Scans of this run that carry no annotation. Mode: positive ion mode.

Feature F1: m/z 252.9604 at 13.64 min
109.998 | 8
137.049 | 12
147.111 | 9
154.963 | 9
158.924 | 8
164.927 | 9
185.912 | 8
194.915 | 10
198.930 | 37
201.925 | 8
208.926 | 13
212.919 | 11
214.916 | 18
216.940 | 63
221.918 | 22
224.920 | 8
230.934 | 8
232.931 | 21
234.949 | 100
236.943 | 9
248.935 | 12
252.962 | 25

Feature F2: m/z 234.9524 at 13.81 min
76.105 | 7
122.082 | 8
134.946 | 9
149.910 | 8
156.971 | 9
158.926 | 10
168.925 | 10
169.932 | 8
170.956 | 7
172.081 | 8
174.956 | 7
179.935 | 8
194.914 | 9
198.930 | 33
199.928 | 11
200.929 | 11
212.962 | 9
213.920 | 9
216.940 | 42
222.026 | 9
232.960 | 10
234.952 | 100

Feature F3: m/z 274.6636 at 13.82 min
100.076 | 7
152.955 | 9
158.924 | 6
170.961 | 9
198.929 | 18
198.958 | 9
199.931 | 11
212.920 | 6
216.945 | 25
217.941 | 9
230.930 | 6
234.952 | 100
235.949 | 15
236.950 | 14
237.027 | 6
252.101 | 7
252.966 | 27
257.969 | 27
258.079 | 11
258.970 | 11
262.939 | 10
266.945 | 7

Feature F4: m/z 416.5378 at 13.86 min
110.068 | 100
151.087 | 51
178.134 | 43
220.111 | 41
223.156 | 74
256.140 | 44
283.883 | 49
305.838 | 40
311.867 | 41
322.141 | 52
330.378 | 57
330.887 | 50
336.149 | 54
351.365 | 59
378.878 | 41
383.852 | 54
396.867 | 46
398.863 | 41
401.196 | 44
401.857 | 54
406.181 | 51
406.669 | 44

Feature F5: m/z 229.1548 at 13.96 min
116.070 | 100
118.943 | 12
132.112 | 8
134.944 | 11
152.955 | 8
155.923 | 15
164.928 | 13
168.954 | 12
168.972 | 11
175.982 | 8
178.949 | 13
182.935 | 25
184.939 | 9
184.964 | 10
185.925 | 8
191.943 | 14
192.962 | 9
194.914 | 11
198.955 | 11
200.947 | 25
202.963 | 9
229.154 | 39

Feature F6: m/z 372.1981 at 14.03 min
129.100 | 9
134.943 | 12
169.092 | 7
183.126 | 10
187.891 | 7
197.930 | 7
198.956 | 9
294.924 | 8
317.854 | 8
318.867 | 12
319.878 | 9
322.896 | 8
329.891 | 9
331.867 | 8
336.872 | 21
346.873 | 9
351.886 | 8
354.887 | 100
355.887 | 21
356.873 | 10
359.877 | 8
370.148 | 10

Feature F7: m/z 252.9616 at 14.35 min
134.994 | 7
146.916 | 6
163.965 | 11
168.983 | 6
172.963 | 9
177.914 | 6
198.931 | 20
198.998 | 9
212.926 | 9
213.921 | 15
214.919 | 13
216.942 | 35
217.938 | 7
221.921 | 8
226.940 | 7
230.935 | 9
231.933 | 17
234.952 | 100
235.951 | 17
236.946 | 14
239.936 | 13
248.941 | 14

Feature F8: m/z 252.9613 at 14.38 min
136.946 | 9
169.954 | 7
172.970 | 13
179.964 | 7
180.922 | 9
198.929 | 37
200.936 | 8
200.946 | 10
205.951 | 8
212.924 | 8
213.924 | 12
214.922 | 17
216.940 | 48
218.059 | 7
218.937 | 10
231.942 | 11
232.931 | 10
234.952 | 100
235.947 | 20
236.949 | 13
250.938 | 9
252.961 | 24

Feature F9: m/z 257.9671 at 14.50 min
133.980 | 18
140.920 | 8
164.932 | 7
172.966 | 11
174.977 | 11
179.967 | 8
194.902 | 10
198.929 | 25
214.914 | 17
215.920 | 11
216.939 | 32
218.933 | 8
219.936 | 9
222.930 | 7
230.733 | 7
234.951 | 100
235.017 | 8
235.951 | 12
236.952 | 8
242.930 | 8
250.944 | 8
252.956 | 11

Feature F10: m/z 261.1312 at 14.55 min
133.979 | 11
173.961 | 7
178.915 | 6
189.938 | 7
194.911 | 8
198.895 | 6
198.930 | 15
198.961 | 9
199.922 | 9
200.912 | 13
200.939 | 7
204.933 | 7
206.073 | 7
211.894 | 7
216.946 | 14
230.936 | 10
234.951 | 13
235.949 | 8
242.934 | 6
244.934 | 13
258.982 | 10
261.131 | 100

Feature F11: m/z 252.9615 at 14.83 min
101.033 | 6
151.988 | 7
158.927 | 7
173.936 | 6
187.910 | 6
191.942 | 6
194.945 | 5
198.929 | 20
199.916 | 6
213.923 | 6
214.913 | 14
216.941 | 43
217.941 | 10
221.930 | 9
230.926 | 7
233.931 | 5
234.951 | 100
235.954 | 8
236.946 | 15
237.943 | 5
248.941 | 7
252.958 | 21

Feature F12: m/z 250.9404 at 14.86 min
136.934 | 8
151.981 | 17
154.961 | 8
159.062 | 11
173.930 | 19
181.064 | 8
182.937 | 11
194.072 | 18
194.908 | 13
198.929 | 35
200.944 | 10
216.941 | 48
217.948 | 8
221.931 | 10
230.935 | 16
232.929 | 10
234.883 | 8
234.951 | 100
235.955 | 13
239.930 | 15
240.064 | 8
249.115 | 8

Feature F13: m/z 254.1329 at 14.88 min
117.045 | 9
172.052 | 14
174.960 | 9
190.058 | 12
195.913 | 12
198.928 | 43
199.931 | 11
199.955 | 10
203.916 | 16
208.075 | 12
209.165 | 9
212.919 | 15
213.923 | 21
214.923 | 18
216.941 | 58
231.927 | 10
234.952 | 100
235.951 | 25
236.955 | 27
239.938 | 12
248.898 | 9
250.944 | 10

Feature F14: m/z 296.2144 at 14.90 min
116.069 | 21
134.991 | 9
136.071 | 8
138.135 | 12
158.115 | 16
159.117 | 13
176.926 | 8
214.918 | 15
219.055 | 10
231.077 | 8
232.928 | 11
234.927 | 11
244.063 | 8
248.058 | 8
250.945 | 26
251.114 | 14
277.242 | 10
278.914 | 13
283.929 | 9
288.237 | 10
294.099 | 9
296.214 | 100

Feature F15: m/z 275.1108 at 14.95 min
137.027 | 4
180.061 | 4
180.947 | 7
193.950 | 4
195.956 | 3
198.933 | 20
208.931 | 6
212.911 | 8
214.921 | 4
216.940 | 20
217.104 | 4
226.088 | 3
230.931 | 4
234.952 | 51
235.951 | 6
236.946 | 4
242.058 | 4
246.992 | 3
252.965 | 13
257.729 | 4
257.967 | 6
275.112 | 100

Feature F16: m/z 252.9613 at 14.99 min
169.937 | 12
176.934 | 12
180.918 | 9
182.935 | 10
183.909 | 21
198.929 | 18
200.941 | 9
207.117 | 11
213.925 | 22
214.918 | 10
216.940 | 58
217.940 | 10
220.088 | 8
221.929 | 8
229.943 | 8
232.931 | 14
234.107 | 9
234.950 | 100
235.944 | 13
239.935 | 11
250.935 | 11
252.960 | 45

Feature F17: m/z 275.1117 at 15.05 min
134.944 | 2
158.928 | 1
162.933 | 2
171.089 | 1
180.919 | 1
198.931 | 11
199.933 | 1
212.920 | 2
216.942 | 9
217.105 | 4
217.939 | 2
218.108 | 1
230.930 | 2
231.927 | 1
234.953 | 16
235.954 | 2
236.950 | 2
239.933 | 1
248.937 | 1
252.925 | 1
252.966 | 3
275.111 | 100

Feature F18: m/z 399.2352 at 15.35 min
115.088 | 12
116.068 | 12
154.056 | 11
166.086 | 11
209.092 | 8
215.139 | 11
251.117 | 13
286.145 | 29
287.145 | 14
306.125 | 8
330.874 | 11
333.100 | 8
337.860 | 14
338.770 | 8
350.734 | 8
356.872 | 10
360.879 | 23
366.375 | 13
367.948 | 8
369.380 | 9
386.065 | 10
399.236 | 100

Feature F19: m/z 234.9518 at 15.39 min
134.959 | 8
150.961 | 12
158.926 | 12
161.918 | 8
168.921 | 9
169.934 | 7
171.906 | 7
183.941 | 10
193.948 | 11
198.932 | 38
199.068 | 9
199.927 | 11
200.946 | 8
203.914 | 13
208.934 | 7
209.948 | 12
212.923 | 13
213.920 | 10
216.942 | 25
220.090 | 7
231.940 | 8
234.950 | 100

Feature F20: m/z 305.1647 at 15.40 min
82.998 | 7
120.078 | 12
129.106 | 23
171.069 | 8
173.127 | 57
201.123 | 15
209.096 | 8
218.883 | 8
226.124 | 19
227.115 | 11
227.887 | 8
232.103 | 9
244.124 | 10
245.895 | 13
262.153 | 13
263.908 | 19
269.911 | 11
281.913 | 8
287.913 | 9
294.179 | 13
297.807 | 8
305.160 | 100

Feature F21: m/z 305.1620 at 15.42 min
120.083 | 4
126.092 | 5
128.108 | 4
129.103 | 32
139.086 | 4
173.129 | 20
174.130 | 4
177.044 | 5
201.128 | 10
209.095 | 6
227.886 | 7
244.137 | 7
245.895 | 5
263.905 | 11
265.907 | 5
267.070 | 7
269.917 | 6
275.137 | 4
282.908 | 4
286.925 | 4
294.178 | 5
305.159 | 100

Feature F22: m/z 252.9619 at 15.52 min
80.973 | 8
154.954 | 12
156.970 | 8
158.930 | 14
171.927 | 8
191.944 | 8
194.908 | 9
195.914 | 10
198.929 | 29
198.998 | 8
199.927 | 18
200.926 | 8
214.909 | 8
216.938 | 39
217.938 | 8
219.937 | 8
230.930 | 19
234.951 | 100
235.949 | 17
250.938 | 9
251.104 | 9
252.961 | 17

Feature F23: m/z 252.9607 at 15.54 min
104.986 | 9
116.985 | 9
137.939 | 8
174.993 | 10
178.899 | 9
191.944 | 16
192.950 | 9
198.931 | 37
200.909 | 11
208.923 | 11
209.936 | 8
212.916 | 11
213.923 | 14
214.920 | 15
216.941 | 50
227.956 | 14
230.928 | 22
232.931 | 14
234.951 | 100
236.953 | 17
242.924 | 9
252.962 | 23

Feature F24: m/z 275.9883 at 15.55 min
134.940 | 11
140.924 | 6
147.086 | 10
178.888 | 6
180.946 | 8
194.901 | 9
196.033 | 12
198.931 | 56
212.923 | 9
216.940 | 43
217.968 | 6
218.941 | 9
234.952 | 100
235.122 | 6
235.953 | 12
236.951 | 9
252.963 | 23
254.953 | 11
257.965 | 29
258.968 | 7
259.969 | 10
270.904 | 7

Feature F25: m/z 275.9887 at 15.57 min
152.954 | 8
155.013 | 6
180.948 | 6
198.932 | 47
200.930 | 6
213.926 | 8
216.940 | 43
218.950 | 6
225.059 | 6
232.931 | 8
233.923 | 7
234.952 | 100
235.948 | 11
236.948 | 13
239.961 | 5
240.933 | 6
242.918 | 5
248.946 | 9
252.962 | 20
257.966 | 14
259.960 | 6
266.876 | 6

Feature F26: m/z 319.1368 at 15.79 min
196.918 | 5
205.914 | 5
221.931 | 5
224.902 | 8
231.897 | 5
235.862 | 5
250.913 | 5
259.896 | 7
260.917 | 12
261.133 | 12
267.917 | 5
273.907 | 6
282.220 | 5
288.919 | 5
294.915 | 5
296.244 | 5
297.892 | 5
298.880 | 7
301.891 | 5
308.907 | 7
312.222 | 5
319.137 | 100

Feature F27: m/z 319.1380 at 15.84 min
134.939 | 1
187.908 | 1
201.965 | 1
202.947 | 1
213.881 | 1
230.948 | 1
234.892 | 2
235.942 | 1
235.963 | 1
259.906 | 1
261.131 | 18
262.133 | 4
262.928 | 1
267.911 | 2
269.074 | 1
269.923 | 1
287.971 | 1
290.901 | 1
300.895 | 1
302.087 | 1
306.910 | 1
319.138 | 100

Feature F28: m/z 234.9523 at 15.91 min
134.946 | 9
140.917 | 10
152.957 | 10
158.928 | 16
175.935 | 13
177.919 | 13
186.931 | 10
191.943 | 19
198.930 | 61
200.922 | 13
200.949 | 23
201.927 | 10
205.923 | 10
208.926 | 10
214.917 | 13
214.960 | 9
216.942 | 56
217.941 | 18
218.946 | 14
223.928 | 14
232.921 | 16
234.953 | 100

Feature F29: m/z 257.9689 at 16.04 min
124.973 | 8
128.989 | 10
133.980 | 9
140.914 | 9
142.990 | 8
156.032 | 9
158.929 | 9
172.965 | 11
194.911 | 12
198.929 | 48
200.947 | 8
208.921 | 12
216.940 | 26
217.939 | 16
228.934 | 8
230.933 | 15
231.937 | 12
232.927 | 19
234.949 | 100
235.945 | 18
236.938 | 10
252.959 | 13

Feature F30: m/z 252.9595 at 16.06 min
106.961 | 7
140.920 | 9
158.930 | 9
163.961 | 7
172.966 | 8
174.981 | 7
191.941 | 7
194.914 | 10
195.911 | 12
198.930 | 46
200.932 | 7
212.921 | 9
216.940 | 36
218.939 | 9
221.928 | 8
230.931 | 9
231.927 | 8
232.934 | 10
234.954 | 100
235.951 | 7
236.947 | 9
252.961 | 15

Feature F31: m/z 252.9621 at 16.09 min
140.916 | 8
154.962 | 6
155.918 | 6
156.971 | 7
158.928 | 6
163.961 | 9
176.936 | 5
185.908 | 7
194.905 | 6
195.913 | 10
198.933 | 44
200.923 | 8
216.944 | 17
217.943 | 12
218.934 | 5
221.925 | 6
230.937 | 9
234.952 | 100
235.952 | 7
236.945 | 9
240.937 | 8
252.963 | 15

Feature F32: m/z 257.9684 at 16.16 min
115.017 | 8
133.980 | 13
140.918 | 20
158.929 | 24
172.970 | 13
173.081 | 8
176.937 | 13
180.934 | 12
186.929 | 13
198.929 | 48
199.928 | 8
212.923 | 7
214.917 | 12
216.941 | 32
218.936 | 10
230.930 | 21
234.951 | 100
235.948 | 8
236.943 | 14
248.941 | 9
252.960 | 19
257.970 | 11

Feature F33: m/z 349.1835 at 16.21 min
201.116 | 17
236.900 | 10
240.952 | 9
250.919 | 13
261.918 | 9
266.845 | 9
272.888 | 15
283.906 | 10
288.875 | 9
290.895 | 10
291.909 | 11
297.899 | 21
299.896 | 13
300.896 | 15
308.957 | 9
320.887 | 13
321.377 | 16
323.392 | 11
327.209 | 10
329.889 | 14
343.224 | 9
349.180 | 100

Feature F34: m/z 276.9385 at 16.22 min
118.072 | 7
134.943 | 8
152.955 | 9
180.949 | 16
188.073 | 10
198.931 | 35
199.927 | 19
205.099 | 10
206.060 | 7
211.044 | 8
213.922 | 14
216.943 | 67
217.941 | 8
218.943 | 8
230.929 | 9
233.921 | 11
234.953 | 100
235.950 | 22
236.953 | 12
252.925 | 7
252.963 | 49
257.968 | 8

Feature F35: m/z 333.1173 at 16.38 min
217.104 | 1
218.106 | 1
221.929 | 1
245.880 | 2
258.894 | 2
267.874 | 1
275.110 | 23
276.112 | 2
276.906 | 4
277.119 | 2
287.115 | 1
288.889 | 2
291.893 | 1
294.919 | 6
297.908 | 2
299.909 | 1
308.905 | 1
311.224 | 1
312.925 | 2
316.911 | 1
317.938 | 2
333.115 | 100

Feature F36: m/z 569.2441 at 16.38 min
170.070 | 6
185.086 | 7
201.092 | 7
244.084 | 7
306.201 | 7
345.747 | 7
375.981 | 7
381.813 | 7
393.209 | 100
394.212 | 22
411.432 | 7
411.823 | 7
424.049 | 7
452.367 | 6
475.808 | 7
477.763 | 7
495.273 | 7
501.603 | 6
509.253 | 6
511.361 | 7
548.766 | 6
569.243 | 75

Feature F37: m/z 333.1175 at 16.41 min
217.105 | 4
218.103 | 1
231.087 | 1
245.129 | 1
254.874 | 1
258.899 | 2
272.890 | 1
275.041 | 1
275.111 | 22
276.113 | 3
276.907 | 3
277.114 | 1
286.904 | 1
287.924 | 1
294.919 | 2
299.905 | 1
300.905 | 1
307.901 | 1
312.927 | 2
315.109 | 1
321.101 | 1
333.116 | 100

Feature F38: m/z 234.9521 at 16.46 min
133.912 | 9
140.914 | 10
158.924 | 10
164.923 | 11
170.973 | 12
178.915 | 9
182.939 | 9
183.955 | 10
191.945 | 26
193.949 | 8
194.906 | 12
198.932 | 39
200.944 | 8
203.908 | 13
208.074 | 8
212.919 | 10
213.922 | 9
216.940 | 39
218.940 | 9
230.923 | 11
231.924 | 8
234.951 | 100

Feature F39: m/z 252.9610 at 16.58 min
138.969 | 7
158.927 | 16
169.932 | 7
180.927 | 7
185.904 | 12
194.912 | 9
198.931 | 44
200.944 | 8
212.919 | 10
214.923 | 10
216.942 | 45
217.942 | 12
218.936 | 7
221.933 | 7
230.930 | 18
234.951 | 100
235.956 | 13
236.947 | 9
239.929 | 9
248.946 | 15
250.947 | 9
252.958 | 25

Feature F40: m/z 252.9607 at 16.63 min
137.971 | 5
158.927 | 13
164.932 | 6
175.926 | 5
176.939 | 5
190.922 | 8
194.907 | 10
195.914 | 7
198.931 | 22
199.926 | 6
216.940 | 62
217.948 | 10
218.941 | 7
227.953 | 6
230.927 | 11
231.928 | 10
232.928 | 9
234.950 | 100
235.953 | 12
236.950 | 7
248.939 | 9
252.961 | 37

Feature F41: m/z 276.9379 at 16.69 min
148.053 | 7
180.948 | 11
192.885 | 7
198.931 | 29
198.957 | 11
200.937 | 9
213.927 | 8
216.943 | 47
228.951 | 10
230.929 | 12
231.010 | 7
232.939 | 11
233.933 | 7
234.952 | 100
235.954 | 29
236.946 | 11
244.090 | 7
252.962 | 30
253.965 | 11
256.199 | 9
257.965 | 36
258.961 | 16

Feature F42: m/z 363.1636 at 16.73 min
243.912 | 5
248.115 | 6
289.806 | 7
290.899 | 8
294.280 | 5
297.891 | 6
304.343 | 5
305.161 | 49
305.861 | 8
308.353 | 5
315.392 | 6
320.893 | 6
323.875 | 6
327.884 | 5
330.899 | 7
332.300 | 6
332.373 | 5
334.903 | 5
345.860 | 6
358.865 | 5
359.174 | 6
363.167 | 100

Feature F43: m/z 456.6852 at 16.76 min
129.105 | 12
228.109 | 9
229.155 | 12
259.123 | 10
263.104 | 9
276.112 | 9
280.128 | 8
292.107 | 10
298.121 | 9
299.120 | 7
305.113 | 8
327.141 | 13
337.110 | 8
363.129 | 10
383.435 | 7
387.864 | 9
389.839 | 11
407.166 | 14
414.859 | 8
430.871 | 9
437.869 | 10
456.687 | 100

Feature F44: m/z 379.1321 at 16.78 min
189.042 | 18
207.045 | 8
233.066 | 25
247.082 | 9
251.074 | 15
272.883 | 7
277.099 | 9
284.790 | 7
288.105 | 8
288.784 | 7
302.864 | 8
303.875 | 8
308.904 | 11
313.204 | 8
321.120 | 9
327.886 | 8
329.880 | 12
331.896 | 12
340.085 | 7
345.929 | 7
348.878 | 7
379.133 | 100

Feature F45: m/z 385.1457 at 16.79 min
177.016 | 7
198.102 | 7
261.911 | 13
268.858 | 8
272.879 | 7
274.185 | 7
281.889 | 7
290.901 | 17
299.898 | 10
300.895 | 9
305.743 | 7
328.879 | 11
338.101 | 8
339.187 | 7
345.137 | 8
345.688 | 7
346.202 | 7
346.900 | 17
351.117 | 7
364.920 | 8
383.117 | 8
385.145 | 100

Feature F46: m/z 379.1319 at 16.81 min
133.019 | 7
145.019 | 10
159.032 | 6
159.082 | 7
163.029 | 8
177.038 | 6
189.043 | 12
203.062 | 10
207.053 | 10
225.064 | 6
233.071 | 24
247.083 | 9
251.079 | 9
277.095 | 19
291.111 | 8
299.900 | 5
308.888 | 8
321.127 | 9
329.884 | 8
354.876 | 6
372.904 | 6
379.131 | 100

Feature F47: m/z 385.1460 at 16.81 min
239.095 | 6
253.117 | 5
264.877 | 5
269.096 | 7
270.880 | 5
295.900 | 5
299.902 | 12
311.757 | 5
314.122 | 7
317.157 | 8
319.370 | 7
328.884 | 7
329.879 | 7
335.868 | 5
337.867 | 6
345.151 | 6
346.893 | 6
362.239 | 5
363.800 | 5
364.919 | 5
365.149 | 6
385.146 | 100

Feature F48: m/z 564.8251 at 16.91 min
129.101 | 86
147.114 | 42
209.108 | 37
213.086 | 47
215.135 | 51
274.126 | 30
299.091 | 31
340.911 | 30
387.194 | 42
405.212 | 31
416.177 | 37
441.512 | 32
458.827 | 31
467.229 | 37
475.438 | 30
520.802 | 33
525.413 | 34
529.440 | 39
548.921 | 33
561.563 | 31
562.269 | 43
564.827 | 100

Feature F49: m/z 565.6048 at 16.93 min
102.054 | 14
120.078 | 25
129.102 | 59
136.075 | 14
147.073 | 12
147.114 | 15
173.090 | 12
195.121 | 12
201.083 | 13
213.088 | 22
240.135 | 25
244.134 | 24
258.143 | 12
262.140 | 18
314.160 | 11
332.132 | 15
344.131 | 15
409.209 | 21
412.200 | 13
519.290 | 16
563.758 | 12
565.603 | 100

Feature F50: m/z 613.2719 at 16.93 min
70.032 | 4
259.111 | 5
283.039 | 4
415.220 | 4
429.525 | 5
437.238 | 100
438.239 | 16
439.244 | 4
468.234 | 6
482.255 | 4
490.410 | 4
498.199 | 4
506.093 | 4
515.773 | 5
519.777 | 7
522.715 | 4
533.257 | 4
561.094 | 4
563.229 | 5
602.784 | 4
611.299 | 6
613.271 | 34

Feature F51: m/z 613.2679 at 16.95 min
437.236 | 100
438.238 | 26
439.240 | 4
613.268 | 23

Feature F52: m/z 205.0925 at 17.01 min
94.886 | 5
126.043 | 5
139.057 | 5
153.945 | 4
160.064 | 5
161.066 | 4
163.033 | 4
163.958 | 7
164.924 | 4
164.972 | 4
165.942 | 4
166.957 | 4
172.966 | 7
174.995 | 4
180.982 | 4
182.979 | 4
183.080 | 15
183.960 | 4
184.971 | 9
189.039 | 8
200.949 | 14
205.091 | 100

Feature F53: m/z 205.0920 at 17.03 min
68.056 | 3
91.916 | 3
100.987 | 4
122.045 | 3
126.046 | 3
139.052 | 3
139.855 | 3
145.014 | 4
147.954 | 3
148.061 | 3
163.028 | 6
163.963 | 3
164.986 | 3
165.945 | 3
166.956 | 9
174.982 | 3
175.962 | 3
183.079 | 8
184.090 | 3
184.974 | 5
189.047 | 7
205.092 | 100

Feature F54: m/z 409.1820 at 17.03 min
145.023 | 10
148.056 | 9
152.997 | 8
174.988 | 9
233.076 | 10
251.086 | 10
277.136 | 8
292.366 | 8
294.160 | 8
328.883 | 8
335.845 | 11
343.301 | 8
343.419 | 8
356.157 | 8
370.458 | 8
372.338 | 8
378.878 | 8
379.362 | 8
385.798 | 8
391.874 | 9
397.753 | 10
409.182 | 100

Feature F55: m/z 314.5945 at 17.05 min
72.073 | 23
206.956 | 23
210.031 | 22
211.899 | 23
225.015 | 25
227.105 | 100
228.104 | 40
230.844 | 23
236.069 | 23
243.098 | 23
244.115 | 23
250.075 | 25
261.913 | 23
273.892 | 28
276.903 | 62
279.071 | 24
288.716 | 23
291.890 | 30
294.914 | 29
295.904 | 28
296.879 | 27
312.932 | 35

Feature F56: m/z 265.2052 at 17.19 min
120.080 | 23
137.976 | 8
145.109 | 7
176.884 | 7
180.945 | 7
198.153 | 15
198.932 | 9
213.913 | 8
216.943 | 9
217.922 | 6
223.040 | 8
232.928 | 11
234.041 | 10
235.177 | 33
239.048 | 7
244.178 | 30
244.944 | 9
251.085 | 18
252.932 | 8
256.190 | 12
262.941 | 8
265.204 | 100

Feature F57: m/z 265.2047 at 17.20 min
116.070 | 7
120.080 | 6
145.982 | 4
162.062 | 4
192.143 | 4
198.156 | 5
205.168 | 4
207.164 | 12
214.169 | 5
215.180 | 6
230.934 | 5
235.175 | 25
242.077 | 5
243.250 | 5
244.179 | 10
244.940 | 11
245.086 | 5
245.182 | 9
246.934 | 4
248.100 | 4
263.135 | 6
265.203 | 100

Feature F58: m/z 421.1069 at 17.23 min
187.031 | 8
231.028 | 11
253.108 | 8
297.889 | 8
298.373 | 8
317.086 | 8
319.078 | 17
323.114 | 11
324.177 | 9
328.912 | 9
335.125 | 8
347.827 | 8
349.850 | 8
350.876 | 8
360.199 | 8
368.886 | 11
382.182 | 10
389.866 | 18
391.454 | 8
405.362 | 8
419.223 | 8
421.109 | 100

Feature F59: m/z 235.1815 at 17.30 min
134.939 | 3
143.045 | 3
158.936 | 4
179.942 | 3
182.940 | 3
191.939 | 6
193.944 | 5
195.913 | 3
198.048 | 3
198.937 | 14
200.947 | 5
203.046 | 3
203.939 | 3
213.936 | 3
214.920 | 3
216.026 | 3
216.945 | 10
217.937 | 4
221.927 | 5
225.027 | 4
232.926 | 4
235.181 | 100

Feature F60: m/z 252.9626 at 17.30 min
140.917 | 13
158.923 | 10
163.040 | 8
172.967 | 11
176.893 | 13
177.922 | 8
185.915 | 8
198.931 | 39
209.864 | 7
214.911 | 14
216.939 | 25
217.935 | 7
221.927 | 8
230.932 | 21
231.929 | 12
232.935 | 12
234.952 | 100
235.950 | 12
236.944 | 8
239.938 | 19
248.940 | 17
252.963 | 27

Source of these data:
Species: Homo sapiens
Mass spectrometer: maXis
Study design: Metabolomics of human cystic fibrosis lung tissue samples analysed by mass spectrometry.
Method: maXis instrument
Material: lung tissue
Clinical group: cystic fibrosis
Data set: CysticFibrosis LungTissue
Tags: Cysticn Fibrosis, lung
MassIVE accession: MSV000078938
